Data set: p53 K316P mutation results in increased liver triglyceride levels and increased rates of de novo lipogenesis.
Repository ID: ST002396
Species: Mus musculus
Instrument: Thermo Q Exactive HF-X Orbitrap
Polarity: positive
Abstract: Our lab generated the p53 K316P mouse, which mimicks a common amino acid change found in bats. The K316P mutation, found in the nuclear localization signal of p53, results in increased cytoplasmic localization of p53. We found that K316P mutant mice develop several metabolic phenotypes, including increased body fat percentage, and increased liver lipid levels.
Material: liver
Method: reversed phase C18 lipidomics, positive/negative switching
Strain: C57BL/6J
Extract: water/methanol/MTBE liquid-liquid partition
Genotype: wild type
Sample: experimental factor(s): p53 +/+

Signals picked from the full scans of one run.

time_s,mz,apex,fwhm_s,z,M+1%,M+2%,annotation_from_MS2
606,766.575,1.2e8,7,1,42,-,PC O-36:5; C44H80NO7P [M+H]+
606,1500.101,1.2e8,7,1,99,50,
606,1528.049,8.5e7,7,1,86,44,
606,720.554,7.6e7,7,1,46,11,
606,778.539,5.3e7,7,1,48,-,
607,716.523,9.9e8,7,1,44,12,PE 34:2; C39H74NO8P [M+H]+
607,575.504,8.0e8,7,1,42,9,C37H67O4+
607,1458.055,2.9e8,6,1,85,42,
607,753.614,1.8e8,6,1,49,12,
607,1580.170,1.0e8,7,1,99,57,
607,1527.121,6.1e7,7,-,-,-,
607,513.538,4.5e7,6,1,39,-,
608,796.585,1.4e9,6,1,51,14,C45H83NO8P+
608,742.538,7.3e8,6,1,47,11,PE 36:3; C41H76NO8P [M+H]+
608,601.519,5.1e8,7,1,44,-,C39H69O4+
608,746.570,3.0e8,7,1,47,11,
608,1484.068,1.3e8,6,1,76,39,
608,822.601,8.1e7,7,1,54,14,C47H85NO8P+
608,1554.158,3.5e7,7,1,92,-,
608,682.540,3.4e7,6,1,45,9,
608,1554.069,3.3e7,9,1,101,39,
609,806.569,8.7e7,18,1,52,-,
609,1508.069,6.1e7,6,1,92,52,
609,1483.058,5.7e7,10,-,-,-,
611,626.523,8.6e7,7,-,-,-,
611,717.590,6.4e7,5,1,41,-,C40H81N2O6P [M+H]+
612,794.606,5.4e8,5,1,52,-,C46H84NO7P [M+H]+
612,768.590,4.4e8,5,1,47,13,
612,629.550,3.4e8,6,1,46,10,
612,820.622,3.4e7,5,1,47,-,
613,860.616,2.9e8,6,1,58,17,
613,1592.164,1.0e8,10,1,98,-,
613,1603.187,7.2e7,5,1,50,27,
613,1628.202,7.2e7,5,1,113,67,
614,1618.179,1.8e8,8,1,105,60,
614,1694.212,4.7e7,5,1,97,65,
614,1600.134,4.0e7,8,1,115,-,
616,834.601,1.2e10,8,1,53,16,C48H85NO8P+
616,1668.196,1.6e9,8,1,103,60,
616,1606.181,2.9e8,6,1,98,56,
